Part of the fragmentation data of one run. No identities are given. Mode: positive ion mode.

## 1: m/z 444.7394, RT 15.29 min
strong (>30%): 427.2342
medium (5-30%): 199.2045 247.0951 261.1059 301.3205 306.8121 325.1363 333.0550 359.1494 385.1696 399.3299 425.2946 426.1956 428.2960

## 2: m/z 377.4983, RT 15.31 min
strong (>30%): 251.1240 293.1497 294.1990 307.1942
medium (5-30%): 155.0944 195.1940 199.1070 225.0759 227.1221 253.0880 279.1499 283.2224 297.2133 335.1963

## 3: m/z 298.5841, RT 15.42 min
strong (>30%): 185.0532 186.0219 239.0218 268.3029 270.2405
medium (5-30%): 182.9234 228.9545 256.2407 279.3030
weak (<5%): 252.2353

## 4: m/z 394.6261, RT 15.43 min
strong (>30%): 134.1067 268.1337 322.2283 323.2292
medium (5-30%): 135.1409 211.1920 267.0585 269.1562 282.2784 324.2173
weak (<5%): 249.1681 252.1944 335.1940 377.2571

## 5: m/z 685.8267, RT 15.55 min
strong (>30%): 243.1782 371.4282 431.0587 431.3097 549.1962 573.2430 643.3983 650.3967 670.3658 679.4261 680.3115 681.4344 682.5399 683.3474

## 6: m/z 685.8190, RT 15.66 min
strong (>30%): 286.9861 513.3353 583.0842 654.6466 683.7719
medium (5-30%): 377.1154 510.3040 531.1780 583.3864 599.3027 599.6194 625.1588 625.3071 656.3658

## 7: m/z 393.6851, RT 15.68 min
strong (>30%): 268.1162
medium (5-30%): 134.0736 199.1097 211.0976 253.2010 267.1376 269.1577 283.1514 295.2066 323.2621 335.2148 349.1774 375.2941 377.1340

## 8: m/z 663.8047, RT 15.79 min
strong (>30%): 551.2703 552.2652 607.3105 608.3001
medium (5-30%): 495.2696 496.2056 497.2393 553.3024
weak (<5%): 543.3723 549.3220 609.2727

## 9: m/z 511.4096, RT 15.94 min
strong (>30%): 283.1299 327.1499 465.3215 493.3274 494.3443 495.1990 495.4334
medium (5-30%): 254.2308 300.9175 451.2924 453.2001 466.0887 467.1117 491.3997

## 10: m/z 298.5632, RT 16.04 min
strong (>30%): 151.1776 215.0220 239.1470 240.2098 250.7257 251.0862 254.1782 256.2093 265.0841 270.3345 271.0219 280.2721
medium (5-30%): 112.9599 208.8346

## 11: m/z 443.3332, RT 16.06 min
strong (>30%): 175.0212 261.0629 385.2395 399.1922 424.3009 425.1390 427.2803 441.3100
medium (5-30%): 289.1078 384.1988 386.2802 397.1734 398.1748 424.0664

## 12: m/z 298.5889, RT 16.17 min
strong (>30%): 137.0532 241.1155 252.8459 268.2686
medium (5-30%): 197.0215 207.1153 220.1456 226.1107 237.0216 238.9906 240.1780 282.1783

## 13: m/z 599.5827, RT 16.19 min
strong (>30%): 345.1431 349.1996 371.1668 415.2169 433.1889 481.2219 515.0735 554.3081 555.1904 563.2435 581.2672 583.3696 597.3802 598.0042

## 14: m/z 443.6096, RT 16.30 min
strong (>30%): 247.1493 261.1374 275.7847 277.1798 283.1755 311.1762 367.2483 385.2719 399.2590 425.2248 426.2210
medium (5-30%): 262.1765 384.3883 386.3137

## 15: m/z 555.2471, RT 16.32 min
strong (>30%): 313.1575 327.1836 371.2363 471.2975 509.1725 511.1518 536.4423 537.2433 539.3251
medium (5-30%): 381.2206 486.8250 512.3804 519.3033 538.3999

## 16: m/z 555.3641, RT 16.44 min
strong (>30%): 313.1600 327.1160 371.1646 471.1419 507.2919 508.9491 511.1858 536.4778 537.1703 537.3593 539.2343 553.4202
medium (5-30%): 311.1613 535.4017

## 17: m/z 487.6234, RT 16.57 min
strong (>30%): 163.0196 264.1538 305.1169 315.1610 420.6861 427.2012 429.2487 431.2646 441.2701 443.2821 451.1538 469.2694 471.2549 485.2915

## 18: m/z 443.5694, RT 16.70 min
strong (>30%): 261.1328 275.7750 302.0715 357.0969 385.2869 397.1613 399.2602 424.2657 425.1581 427.2490
medium (5-30%): 248.1468 271.0989 306.8157 311.3680

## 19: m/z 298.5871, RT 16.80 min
strong (>30%): 166.8970 252.2090 256.1155 268.1439 282.1155
medium (5-30%): 113.1457 241.1784

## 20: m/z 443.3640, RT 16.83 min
strong (>30%): 261.0942 311.3692 357.0651 385.2729 399.1942 423.3191 424.1165 425.3567 427.1966
medium (5-30%): 217.1077 306.8213 309.2955 367.3402 441.3499

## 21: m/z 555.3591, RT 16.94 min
strong (>30%): 313.1331 327.1674 371.1983 536.4927 537.3253 539.2597
medium (5-30%): 473.3473 493.2717 494.6519 508.3291 511.1856 535.3994 538.1382 553.1717

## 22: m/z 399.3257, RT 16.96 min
strong (>30%): 147.0586 217.1110 299.1125 311.3010 341.2003
medium (5-30%): 163.1034 188.1156 199.0148 283.2675 296.2664 339.2325 351.2132 352.3755 353.1747

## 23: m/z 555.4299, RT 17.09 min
strong (>30%): 327.1838 371.1752 511.2489 536.5492 537.2106 537.4507 539.2787
medium (5-30%): 283.2142 311.2473 439.2605 508.1345 509.2867 538.5624 540.3470

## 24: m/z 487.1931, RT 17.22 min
strong (>30%): 264.0764 305.1365 429.2110 430.4280 441.2684 458.2368 467.3712 468.3126 470.2457 471.1980 485.3723
medium (5-30%): 403.2687 425.1341 437.4836

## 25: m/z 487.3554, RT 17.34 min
strong (>30%): 264.1902 305.1017 367.2170 429.3491 443.2290 468.3322 471.2713 485.3237
medium (5-30%): 287.0696 303.1419 430.3145 441.3561 442.1921 467.2790

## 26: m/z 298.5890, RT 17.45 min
strong (>30%): 186.1466 206.8655
medium (5-30%): 111.1141 245.0799 252.3013 268.2354

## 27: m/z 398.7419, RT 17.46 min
strong (>30%): 339.2485
medium (5-30%): 123.1374 147.1173 159.0386 163.1370 187.0815 201.1175 203.1596 215.1611 229.1334 269.1534 283.2024 311.2533 340.2229

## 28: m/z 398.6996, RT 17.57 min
strong (>30%): 339.2678
medium (5-30%): 123.1355 135.1102 173.0958 175.1271 187.1039 201.1261 203.1332 215.1419 217.1506 229.1478 255.1517 257.1637 340.2671

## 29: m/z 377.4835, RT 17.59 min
strong (>30%): 251.1317 293.1919
medium (5-30%): 183.0696 223.1417 237.1676 252.0986 253.1061 269.2387 283.2313 294.2179 297.1608 307.2223 308.7319 335.2151

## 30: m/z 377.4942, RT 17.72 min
strong (>30%): 251.2035 293.1986
medium (5-30%): 135.1780 158.9970 183.1909 213.1582 227.1551 237.0776 253.1520 269.1237 294.0792 307.1953 331.0672 359.2308

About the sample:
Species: Fungi
Acquired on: amaZon X
Preparation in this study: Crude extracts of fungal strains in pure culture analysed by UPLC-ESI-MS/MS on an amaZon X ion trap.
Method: UPLC-ESI-MS/MS, amaZon X
Material: crude extract of pure fungal culture
Setting: root endosphere isolate
Project: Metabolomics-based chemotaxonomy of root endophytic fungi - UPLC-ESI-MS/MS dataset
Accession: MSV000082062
